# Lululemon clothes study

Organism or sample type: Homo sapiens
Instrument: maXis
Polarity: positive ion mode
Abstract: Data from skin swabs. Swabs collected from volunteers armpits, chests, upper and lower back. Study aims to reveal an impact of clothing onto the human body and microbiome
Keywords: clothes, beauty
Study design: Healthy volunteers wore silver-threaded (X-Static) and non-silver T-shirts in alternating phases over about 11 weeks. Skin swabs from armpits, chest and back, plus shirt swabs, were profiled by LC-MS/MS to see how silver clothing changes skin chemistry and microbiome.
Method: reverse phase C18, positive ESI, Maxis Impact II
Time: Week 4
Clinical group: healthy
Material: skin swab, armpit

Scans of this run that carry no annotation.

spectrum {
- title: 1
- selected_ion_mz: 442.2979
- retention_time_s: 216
442.303 [100];
425.268 [25];
423.254 [18];
272.112 [19];
233.151 [22];
233.076 [19];
231.131 [28];
147.101 [26];
104.077 [18];
103.076 [33]
}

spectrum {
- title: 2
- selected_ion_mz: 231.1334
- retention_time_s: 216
228.926 [59];
205.038 [59];
197.132 [54];
192.977 [74];
190.113 [87];
168.075 [74];
150.059 [69];
139.112 [64];
129.046 [100];
99.978 [69]
}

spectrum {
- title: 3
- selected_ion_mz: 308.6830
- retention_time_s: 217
307.163 [95];
179.048 [100];
163.110 [19];
162.021 [90];
144.103 [31];
144.011 [19];
133.059 [20];
116.016 [24];
95.087 [24];
85.027 [23]
}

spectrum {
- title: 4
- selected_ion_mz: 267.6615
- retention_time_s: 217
246.126 [35];
231.137 [42];
230.138 [35];
216.142 [39];
162.057 [31];
162.022 [100];
144.015 [37];
116.015 [54];
101.052 [35];
76.038 [56]
}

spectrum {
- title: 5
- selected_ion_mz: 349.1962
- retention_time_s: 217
347.186 [100];
342.137 [75];
215.173 [61];
211.137 [67];
211.053 [65];
207.100 [60];
205.132 [65];
189.124 [61];
153.089 [68];
104.106 [63]
}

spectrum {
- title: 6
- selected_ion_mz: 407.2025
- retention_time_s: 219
407.203 [100];
405.242 [27];
405.190 [17];
293.132 [17];
265.137 [18];
251.127 [27];
221.090 [17];
209.116 [17];
169.130 [16];
96.096 [15]
}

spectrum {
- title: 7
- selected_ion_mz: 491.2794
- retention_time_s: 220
491.281 [100];
473.248 [7];
457.291 [7];
335.152 [8];
316.211 [7];
249.107 [9];
219.061 [6];
166.062 [7];
125.098 [7];
113.056 [7]
}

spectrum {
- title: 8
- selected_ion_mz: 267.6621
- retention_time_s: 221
252.088 [43];
249.145 [31];
214.160 [42];
183.105 [30];
166.095 [33];
162.022 [100];
144.010 [68];
116.017 [100];
85.066 [31];
76.039 [55]
}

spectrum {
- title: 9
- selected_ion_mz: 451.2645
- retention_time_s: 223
451.264 [100];
449.305 [26];
449.250 [76];
433.246 [21];
431.234 [23];
406.224 [36];
405.215 [46];
393.227 [25];
329.120 [19];
165.047 [20]
}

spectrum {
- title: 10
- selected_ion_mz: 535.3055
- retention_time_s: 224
535.310 [100];
533.284 [12];
489.159 [11];
425.195 [10];
367.176 [11];
346.087 [10];
344.115 [14];
335.174 [11];
324.136 [11];
321.103 [10]
}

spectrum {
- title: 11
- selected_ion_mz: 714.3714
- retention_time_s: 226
714.379 [100];
712.361 [23];
697.368 [12];
696.369 [17];
481.191 [7];
419.185 [8];
349.190 [7];
218.095 [7];
185.073 [9];
184.073 [74]
}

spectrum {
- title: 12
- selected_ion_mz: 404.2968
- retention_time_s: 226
404.300 [100];
386.968 [9];
384.158 [11];
334.158 [8];
299.107 [8];
183.171 [12];
181.087 [7];
167.028 [10];
157.044 [7];
147.080 [7]
}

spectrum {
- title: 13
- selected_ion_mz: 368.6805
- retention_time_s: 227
361.688 [29];
324.121 [29];
258.113 [27];
224.121 [27];
184.072 [100];
181.055 [32];
181.036 [27];
179.049 [37];
104.105 [43];
99.046 [26]
}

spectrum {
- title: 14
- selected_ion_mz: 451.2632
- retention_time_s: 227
451.266 [100];
449.250 [42];
427.061 [20];
321.077 [18];
251.127 [24];
239.148 [19];
233.096 [19];
191.034 [18];
151.075 [18];
107.085 [26]
}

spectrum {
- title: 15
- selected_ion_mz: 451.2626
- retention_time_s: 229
451.264 [100];
449.251 [38];
405.211 [11];
393.219 [13];
373.102 [11];
353.135 [12];
335.176 [11];
241.202 [11];
227.129 [16];
199.111 [11]
}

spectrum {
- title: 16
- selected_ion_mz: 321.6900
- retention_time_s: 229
311.146 [41];
237.094 [35];
179.049 [86];
171.121 [50];
162.020 [100];
119.091 [33];
117.068 [33];
101.060 [34];
99.080 [48];
85.031 [36]
}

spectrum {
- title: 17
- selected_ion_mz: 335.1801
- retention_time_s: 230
335.182 [100];
333.163 [12];
308.664 [9];
261.184 [6];
255.222 [6];
219.171 [10];
199.111 [7];
179.051 [6];
166.126 [7];
121.042 [6]
}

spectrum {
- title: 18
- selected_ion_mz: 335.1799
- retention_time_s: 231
335.185 [100];
333.207 [13];
333.154 [12];
319.157 [10];
227.142 [9];
204.084 [9];
162.023 [10];
133.089 [9];
113.058 [10];
91.053 [9]
}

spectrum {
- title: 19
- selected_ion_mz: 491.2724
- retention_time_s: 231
491.268 [100];
489.301 [27];
489.245 [38];
475.273 [24];
475.233 [26];
319.114 [23];
195.043 [88];
195.017 [23];
178.016 [28];
113.100 [23]
}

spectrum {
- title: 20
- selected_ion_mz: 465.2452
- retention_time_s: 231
465.246 [100];
463.232 [71];
447.229 [35];
442.081 [41];
373.175 [59];
295.105 [34];
284.135 [36];
251.131 [47];
167.059 [34];
133.068 [60]
}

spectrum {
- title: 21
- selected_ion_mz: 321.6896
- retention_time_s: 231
320.170 [62];
281.081 [65];
225.100 [60];
189.161 [60];
179.047 [75];
167.070 [90];
162.024 [62];
151.083 [56];
147.078 [100];
83.047 [69]
}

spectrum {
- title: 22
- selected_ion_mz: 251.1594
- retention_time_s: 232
251.163 [100];
245.056 [8];
232.927 [8];
229.104 [9];
202.027 [8];
191.059 [9];
187.154 [7];
178.096 [9];
133.096 [11];
123.086 [12]
}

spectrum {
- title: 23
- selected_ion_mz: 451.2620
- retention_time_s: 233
451.266 [100];
449.253 [71];
394.225 [18];
368.172 [17];
336.189 [16];
251.163 [36];
225.112 [23];
210.124 [22];
192.109 [16];
165.104 [17]
}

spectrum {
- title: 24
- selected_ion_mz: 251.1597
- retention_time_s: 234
251.163 [100];
247.045 [11];
235.163 [9];
228.965 [12];
223.142 [12];
203.070 [9];
189.112 [8];
163.028 [10];
151.980 [8];
111.081 [13]
}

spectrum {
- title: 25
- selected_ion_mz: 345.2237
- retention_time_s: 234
345.224 [100];
327.185 [13];
321.092 [13];
311.230 [17];
259.086 [15];
163.053 [13];
155.072 [15];
145.988 [14];
132.093 [14];
113.059 [12]
}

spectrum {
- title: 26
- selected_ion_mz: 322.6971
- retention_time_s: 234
321.177 [100];
314.161 [28];
308.147 [29];
281.021 [31];
263.164 [43];
245.064 [32];
201.120 [30];
187.110 [28];
173.095 [32];
93.070 [38]
}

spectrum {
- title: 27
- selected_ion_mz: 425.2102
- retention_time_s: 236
423.204 [100];
417.156 [47];
318.109 [36];
308.143 [41];
267.130 [38];
234.123 [40];
209.076 [35];
205.122 [40];
193.085 [35];
107.092 [34]
}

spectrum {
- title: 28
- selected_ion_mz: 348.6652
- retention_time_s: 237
331.108 [72];
280.194 [66];
216.062 [64];
211.120 [87];
207.035 [70];
197.124 [83];
187.145 [100];
165.086 [66];
161.121 [77];
113.058 [81]
}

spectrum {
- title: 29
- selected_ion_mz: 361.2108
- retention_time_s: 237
359.264 [60];
344.189 [69];
311.125 [58];
283.194 [67];
181.163 [62];
162.010 [78];
137.107 [64];
125.102 [64];
109.102 [100];
91.045 [60]
}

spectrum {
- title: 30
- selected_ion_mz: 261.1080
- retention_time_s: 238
261.108 [100];
243.030 [19];
233.103 [18];
220.984 [19];
191.028 [22];
189.167 [17];
184.074 [26];
115.019 [20];
113.058 [18];
76.040 [18]
}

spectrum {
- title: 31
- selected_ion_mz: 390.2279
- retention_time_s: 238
390.233 [97];
388.668 [77];
374.237 [51];
337.146 [49];
280.124 [48];
251.197 [62];
169.148 [49];
169.123 [100];
122.022 [63];
104.110 [58]
}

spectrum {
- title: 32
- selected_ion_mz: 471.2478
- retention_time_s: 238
471.254 [100];
357.149 [45];
309.144 [26];
293.210 [29];
275.199 [23];
242.118 [22];
231.124 [24];
163.112 [25];
109.100 [21];
97.066 [27]
}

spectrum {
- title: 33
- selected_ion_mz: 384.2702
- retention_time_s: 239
384.274 [100];
382.267 [18];
351.217 [19];
347.239 [16];
325.079 [16];
214.134 [20];
186.082 [16];
177.037 [20];
97.066 [24];
93.071 [26]
}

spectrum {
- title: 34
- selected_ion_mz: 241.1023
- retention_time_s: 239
241.105 [100];
231.127 [17];
224.106 [18];
223.162 [15];
220.023 [14];
219.114 [19];
212.202 [15];
197.059 [15];
167.107 [15];
123.092 [15]
}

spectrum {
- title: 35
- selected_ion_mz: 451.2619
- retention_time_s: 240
451.265 [100];
449.251 [37];
425.153 [12];
336.183 [15];
335.184 [14];
250.113 [12];
183.100 [11];
182.131 [12];
157.102 [12];
149.128 [12]
}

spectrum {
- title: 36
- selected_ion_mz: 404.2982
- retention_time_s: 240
404.303 [100];
363.197 [22];
297.057 [22];
271.203 [19];
241.028 [22];
222.083 [19];
197.185 [22];
189.161 [19];
139.105 [19];
95.084 [34]
}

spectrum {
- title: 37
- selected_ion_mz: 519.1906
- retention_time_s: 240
519.194 [100];
517.291 [13];
438.140 [8];
420.289 [9];
319.153 [8];
308.153 [8];
261.108 [11];
200.109 [8];
197.034 [8];
173.045 [8]
}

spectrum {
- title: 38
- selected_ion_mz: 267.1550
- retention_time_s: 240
267.159 [100];
243.089 [25];
219.025 [28];
194.195 [28];
165.119 [25];
164.043 [32];
149.089 [28];
137.135 [28];
131.036 [29];
107.087 [30]
}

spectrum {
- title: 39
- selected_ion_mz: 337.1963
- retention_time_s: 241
337.199 [100];
335.188 [8];
292.221 [8];
277.142 [8];
241.084 [8];
175.073 [8];
167.118 [7];
146.106 [8];
139.110 [7];
123.094 [7]
}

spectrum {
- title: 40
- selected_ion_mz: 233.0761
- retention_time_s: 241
233.079 [100];
231.091 [26];
221.081 [28];
217.011 [19];
212.110 [18];
210.105 [18];
204.116 [27];
181.082 [25];
173.061 [23];
133.098 [19]
}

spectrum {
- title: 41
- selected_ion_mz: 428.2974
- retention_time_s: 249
428.300 [100];
271.079 [4];
237.131 [4];
225.185 [5];
195.102 [4];
151.124 [4];
148.992 [3];
145.050 [4];
143.094 [4];
99.080 [8]
}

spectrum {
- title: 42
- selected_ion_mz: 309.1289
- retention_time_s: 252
309.131 [100];
248.165 [10];
225.058 [6];
199.159 [6];
199.058 [6];
196.143 [6];
193.159 [7];
183.111 [6];
177.124 [7];
151.110 [6]
}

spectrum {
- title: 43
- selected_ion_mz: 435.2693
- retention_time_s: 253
435.273 [100];
433.251 [24];
433.213 [12];
433.181 [13];
319.193 [12];
314.129 [11];
291.196 [14];
277.176 [14];
202.104 [11];
102.086 [11]
}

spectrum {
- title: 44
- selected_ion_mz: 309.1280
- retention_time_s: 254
309.131 [100];
259.054 [9];
248.086 [11];
195.102 [9];
189.120 [10];
183.106 [19];
177.098 [10];
147.078 [11];
131.084 [9];
127.075 [10]
}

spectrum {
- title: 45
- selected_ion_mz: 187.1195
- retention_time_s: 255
187.117 [100];
181.039 [22];
178.135 [13];
147.054 [28];
124.991 [20]
}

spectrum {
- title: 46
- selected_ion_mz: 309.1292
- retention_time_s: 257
309.130 [100];
291.213 [11];
291.095 [9];
289.075 [14];
277.149 [9];
247.139 [9];
227.148 [10];
209.114 [11];
194.121 [9];
105.002 [10]
}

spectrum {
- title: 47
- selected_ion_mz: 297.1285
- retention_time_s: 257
297.130 [100];
284.151 [13];
261.183 [14];
230.108 [14];
215.079 [15];
210.123 [12];
195.102 [16];
170.072 [13];
167.083 [12];
163.073 [12]
}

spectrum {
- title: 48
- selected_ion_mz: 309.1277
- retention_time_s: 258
309.131 [100];
298.157 [10];
293.216 [12];
280.001 [13];
275.206 [10];
275.162 [12];
256.187 [10];
183.113 [12];
173.158 [10];
151.112 [9]
}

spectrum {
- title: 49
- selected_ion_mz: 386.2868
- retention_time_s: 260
386.291 [100];
384.277 [20];
263.073 [12];
236.095 [14];
197.115 [13];
177.055 [15];
149.099 [14];
125.091 [27];
85.030 [22];
79.056 [13]
}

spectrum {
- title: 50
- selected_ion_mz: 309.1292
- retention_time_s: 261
309.130 [100];
307.273 [9];
307.188 [9];
251.160 [9];
194.088 [11];
193.165 [10];
190.075 [9];
156.065 [9];
151.021 [9];
144.108 [9]
}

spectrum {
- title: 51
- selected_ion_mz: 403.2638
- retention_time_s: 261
403.266 [100];
385.087 [9];
298.109 [9];
227.142 [9];
204.104 [9];
191.073 [8];
158.107 [10];
139.113 [8];
138.132 [9];
127.079 [8]
}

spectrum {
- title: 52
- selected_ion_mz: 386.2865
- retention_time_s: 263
386.291 [100];
359.126 [32];
352.256 [25];
307.168 [26];
257.189 [26];
212.085 [32];
189.166 [27];
173.045 [25];
136.087 [27];
135.120 [26]
}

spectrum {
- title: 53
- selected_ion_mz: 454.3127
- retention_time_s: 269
454.315 [100];
452.298 [8];
402.933 [8];
293.171 [8];
293.110 [8];
251.203 [8];
144.110 [8];
135.113 [11];
119.084 [21];
93.064 [8]
}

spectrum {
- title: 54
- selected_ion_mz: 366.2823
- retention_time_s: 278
366.279 [100];
358.163 [45];
320.263 [35];
307.279 [74];
262.213 [68];
184.112 [42];
158.125 [37];
156.065 [36];
126.054 [42];
111.045 [34]
}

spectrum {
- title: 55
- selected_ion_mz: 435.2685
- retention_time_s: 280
435.270 [100];
433.251 [18];
419.242 [10];
271.053 [9];
256.111 [11];
244.090 [9];
189.113 [13];
151.073 [11];
113.096 [10];
99.084 [10]
}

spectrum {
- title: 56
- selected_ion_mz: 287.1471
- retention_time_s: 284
285.293 [18];
263.147 [7];
246.767 [6];
240.234 [10];
237.143 [7];
210.085 [7];
208.104 [6];
114.059 [10];
113.060 [100];
109.104 [7]
}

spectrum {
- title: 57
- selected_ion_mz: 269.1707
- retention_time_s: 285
269.173 [100];
264.061 [12];
261.145 [18];
223.129 [31];
209.102 [15];
184.063 [12];
174.076 [11];
165.134 [11];
157.102 [15];
151.075 [14]
}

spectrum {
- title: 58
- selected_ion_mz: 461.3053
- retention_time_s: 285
461.306 [100];
459.238 [17];
427.238 [11];
305.171 [13];
279.231 [11];
265.099 [13];
261.107 [12];
225.088 [11];
160.111 [12];
115.049 [16]
}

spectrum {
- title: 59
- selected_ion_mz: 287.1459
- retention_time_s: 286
285.291 [14];
276.085 [8];
254.149 [10];
241.231 [12];
240.227 [12];
236.122 [10];
212.108 [8];
209.102 [8];
114.064 [7];
113.060 [100]
}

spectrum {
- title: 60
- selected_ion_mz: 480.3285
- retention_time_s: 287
480.330 [100];
417.225 [21];
404.237 [24];
374.669 [18];
363.729 [19];
280.265 [21];
253.047 [18];
202.114 [21];
153.094 [29];
145.104 [41]
}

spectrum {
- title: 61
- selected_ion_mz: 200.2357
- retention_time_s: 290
200.234 [100];
190.077 [13];
181.087 [14];
138.050 [13];
109.100 [15];
99.076 [18];
99.040 [11]
}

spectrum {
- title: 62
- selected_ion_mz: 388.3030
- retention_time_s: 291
388.306 [100];
386.288 [6];
368.665 [6];
268.847 [7];
209.047 [8];
163.114 [7];
145.052 [6];
97.102 [6];
85.101 [6];
85.030 [12]
}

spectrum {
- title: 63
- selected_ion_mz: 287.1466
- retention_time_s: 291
285.135 [17];
269.200 [11];
240.231 [10];
240.105 [12];
191.180 [10];
151.146 [10];
114.065 [16];
113.060 [100];
106.085 [10];
97.066 [10]
}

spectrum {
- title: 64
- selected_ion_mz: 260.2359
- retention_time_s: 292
260.237 [100];
250.129 [18];
243.130 [12];
241.298 [12];
198.075 [16];
195.085 [12];
160.977 [10];
160.114 [12];
151.972 [11];
113.073 [10]
}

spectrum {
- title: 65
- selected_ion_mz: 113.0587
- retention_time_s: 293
113.057 [100]
}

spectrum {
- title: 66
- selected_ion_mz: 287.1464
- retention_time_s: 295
269.179 [11];
247.176 [12];
245.073 [12];
233.038 [11];
179.077 [12];
163.065 [11];
114.062 [21];
113.060 [100];
112.964 [13];
83.045 [11]
}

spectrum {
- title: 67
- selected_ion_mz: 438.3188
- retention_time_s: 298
438.320 [100];
436.302 [11];
407.301 [10];
277.217 [9];
223.128 [13];
179.142 [11];
145.099 [8];
99.078 [10];
91.054 [16];
85.029 [8]
}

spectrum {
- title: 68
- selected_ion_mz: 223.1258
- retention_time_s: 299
223.126 [100];
202.103 [59];
202.075 [8];
193.093 [7];
183.059 [8];
175.094 [8];
174.090 [9];
173.084 [11];
164.078 [7];
154.073 [7]
}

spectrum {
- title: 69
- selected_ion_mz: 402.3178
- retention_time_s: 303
402.319 [100];
400.300 [15];
370.135 [9];
313.984 [9];
312.152 [10];
204.167 [10];
196.124 [8];
165.092 [13];
162.101 [9];
159.075 [9]
}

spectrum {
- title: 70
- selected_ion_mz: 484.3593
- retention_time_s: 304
484.361 [100];
482.329 [19];
350.140 [18];
297.137 [18];
281.252 [35];
279.168 [24];
237.103 [22];
217.067 [19];
139.113 [19];
99.080 [18]
}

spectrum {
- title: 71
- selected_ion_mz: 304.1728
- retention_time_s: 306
293.148 [25];
288.925 [31];
268.126 [27];
256.905 [27];
256.111 [25];
148.123 [19];
121.002 [21];
114.062 [32];
113.084 [19];
113.060 [100]
}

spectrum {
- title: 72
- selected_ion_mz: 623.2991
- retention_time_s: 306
623.303 [94];
621.414 [100];
621.318 [19];
441.357 [18];
437.218 [32];
299.155 [16];
281.135 [17];
209.078 [16];
175.132 [16];
159.120 [16]
}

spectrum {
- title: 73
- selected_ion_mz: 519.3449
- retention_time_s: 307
519.348 [100];
517.355 [8];
517.284 [17];
516.255 [8];
498.497 [7];
481.328 [7];
458.715 [7];
455.207 [7];
240.238 [8];
141.088 [7]
}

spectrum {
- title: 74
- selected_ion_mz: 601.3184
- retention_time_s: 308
601.312 [30];
599.345 [56];
598.328 [100];
410.214 [24];
409.216 [31];
305.165 [30];
228.135 [24];
165.129 [32];
123.077 [24];
117.091 [51]
}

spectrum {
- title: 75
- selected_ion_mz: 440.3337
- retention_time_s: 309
440.335 [100];
438.314 [20];
421.298 [8];
409.229 [10];
301.149 [8];
279.233 [9];
181.116 [11];
113.093 [13];
109.100 [9];
85.028 [8]
}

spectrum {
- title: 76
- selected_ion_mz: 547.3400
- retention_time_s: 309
547.346 [100];
545.360 [17];
323.164 [7];
304.702 [7];
193.120 [7];
179.131 [6];
147.024 [8];
133.061 [8];
123.043 [7];
97.103 [7]
}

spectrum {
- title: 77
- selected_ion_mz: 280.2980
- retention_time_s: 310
280.298 [100];
263.056 [4];
260.942 [4];
259.076 [5];
245.152 [4];
227.064 [6];
136.085 [7];
135.134 [4];
109.104 [6];
95.089 [6]
}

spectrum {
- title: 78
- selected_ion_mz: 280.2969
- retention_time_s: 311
280.300 [100];
260.151 [13];
237.183 [13];
233.130 [10];
203.093 [11];
151.109 [10];
149.029 [10];
136.083 [9];
99.074 [9];
95.087 [10]
}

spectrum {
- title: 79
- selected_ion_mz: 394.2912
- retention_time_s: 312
394.294 [100];
392.285 [14];
386.170 [15];
386.104 [13];
290.248 [13];
201.156 [14];
169.122 [13];
149.092 [15];
121.068 [12];
93.069 [13]
}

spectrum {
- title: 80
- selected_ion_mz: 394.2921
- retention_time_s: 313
392.275 [70];
335.303 [90];
290.246 [100];
234.159 [54];
164.082 [52];
157.052 [59];
147.078 [64];
126.051 [52];
110.067 [88];
107.084 [75]
}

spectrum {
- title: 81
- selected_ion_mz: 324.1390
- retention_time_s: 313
324.143 [100];
317.179 [18];
277.143 [24];
277.112 [22];
245.071 [18];
193.148 [22];
155.028 [35];
133.047 [27];
123.112 [18];
97.066 [18]
}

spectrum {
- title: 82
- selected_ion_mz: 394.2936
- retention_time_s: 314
394.295 [100];
339.259 [13];
333.210 [20];
290.242 [17];
270.270 [12];
268.264 [20];
254.189 [12];
149.097 [17];
107.078 [13];
103.038 [13]
}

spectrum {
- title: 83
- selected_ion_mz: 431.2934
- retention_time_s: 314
431.299 [100];
429.295 [8];
408.111 [9];
321.138 [12];
293.223 [8];
248.130 [8];
243.154 [9];
177.086 [12];
139.028 [9];
83.083 [9]
}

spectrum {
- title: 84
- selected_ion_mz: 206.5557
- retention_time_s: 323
204.062 [13];
197.010 [14];
194.985 [9];
186.046 [12];
179.002 [20];
178.974 [8];
177.169 [8];
160.988 [35];
106.036 [19];
105.034 [100]
}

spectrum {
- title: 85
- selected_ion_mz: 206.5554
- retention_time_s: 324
200.978 [12];
197.010 [35];
195.046 [26];
194.174 [13];
186.044 [14];
179.001 [46];
161.997 [12];
105.034 [100];
105.013 [12];
92.969 [15]
}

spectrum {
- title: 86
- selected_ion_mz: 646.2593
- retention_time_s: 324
338.106 [3];
337.105 [100];
334.098 [3];
333.148 [3];
332.150 [9];
317.124 [3];
316.126 [7];
315.122 [29];
150.062 [7];
149.059 [57]
}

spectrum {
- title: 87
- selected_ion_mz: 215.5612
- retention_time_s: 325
212.781 [11];
197.011 [50];
195.048 [28];
182.979 [25];
178.997 [22];
170.118 [21];
160.993 [51];
107.034 [26];
105.034 [100];
101.060 [33]
}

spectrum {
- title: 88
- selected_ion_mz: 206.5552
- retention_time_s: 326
204.057 [11];
197.010 [27];
196.984 [10];
186.038 [7];
179.003 [14];
160.993 [18];
160.969 [8];
154.111 [7];
106.035 [7];
105.033 [100]
}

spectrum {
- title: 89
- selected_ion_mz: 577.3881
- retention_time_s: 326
577.394 [100];
574.428 [3];
421.708 [2];
391.210 [3];
338.108 [3];
337.105 [11];
334.096 [3];
267.157 [3];
263.126 [4];
176.082 [2]
}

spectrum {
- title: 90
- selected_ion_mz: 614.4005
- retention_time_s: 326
611.351 [3];
301.292 [17];
300.290 [56];
284.286 [4];
283.282 [15];
282.279 [100];
264.271 [7];
252.266 [10];
211.202 [4];
121.103 [2]
}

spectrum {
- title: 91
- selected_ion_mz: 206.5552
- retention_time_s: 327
204.042 [10];
197.013 [19];
186.044 [12];
179.006 [27];
161.999 [10];
160.989 [15];
160.972 [16];
142.085 [16];
137.016 [12];
105.034 [100]
}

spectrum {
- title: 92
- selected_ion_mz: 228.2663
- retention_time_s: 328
228.269 [100];
197.015 [7];
161.101 [8];
139.110 [14];
136.122 [7];
133.098 [10];
109.098 [8];
107.087 [9];
105.071 [8];
105.028 [8]
}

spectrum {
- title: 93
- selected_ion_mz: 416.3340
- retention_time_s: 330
416.337 [100];
414.165 [10];
396.159 [10];
347.192 [13];
340.257 [10];
227.135 [14];
224.104 [11];
153.131 [11];
133.061 [13];
85.031 [13]
}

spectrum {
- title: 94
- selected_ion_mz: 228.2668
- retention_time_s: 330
228.270 [100];
214.954 [19];
209.149 [17];
138.100 [16];
127.115 [10]
}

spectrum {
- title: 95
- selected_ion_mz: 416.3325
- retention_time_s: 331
416.338 [100];
414.334 [29];
404.006 [27];
370.963 [34];
314.168 [26];
312.134 [29];
245.137 [43];
229.141 [29];
203.110 [25];
192.101 [27]
}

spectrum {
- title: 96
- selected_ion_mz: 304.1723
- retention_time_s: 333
302.310 [20];
297.168 [17];
285.296 [18];
284.291 [17];
255.292 [16];
222.149 [17];
217.099 [18];
198.089 [17];
165.063 [18];
113.060 [100]
}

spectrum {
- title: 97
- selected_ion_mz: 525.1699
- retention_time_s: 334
525.176 [100];
523.366 [14];
523.277 [16];
389.291 [17];
239.162 [13];
227.031 [13];
215.164 [13];
173.153 [16];
117.091 [26];
99.081 [26]
}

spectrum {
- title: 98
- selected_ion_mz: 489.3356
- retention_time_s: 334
489.341 [100];
487.327 [12];
471.354 [6];
470.338 [6];
451.214 [7];
259.080 [7];
237.103 [5];
218.104 [6];
186.106 [6];
131.086 [6]
}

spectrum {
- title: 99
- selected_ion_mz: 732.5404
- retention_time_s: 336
732.546 [100];
572.282 [12];
421.250 [13];
361.712 [16];
291.209 [12];
263.089 [12];
233.182 [14];
216.074 [14];
175.132 [36];
117.090 [27]
}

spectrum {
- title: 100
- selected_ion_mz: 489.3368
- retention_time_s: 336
489.340 [100];
487.324 [12];
487.294 [10];
481.211 [5];
451.701 [5];
434.826 [6];
322.289 [5];
242.286 [5];
163.073 [5];
125.098 [5]
}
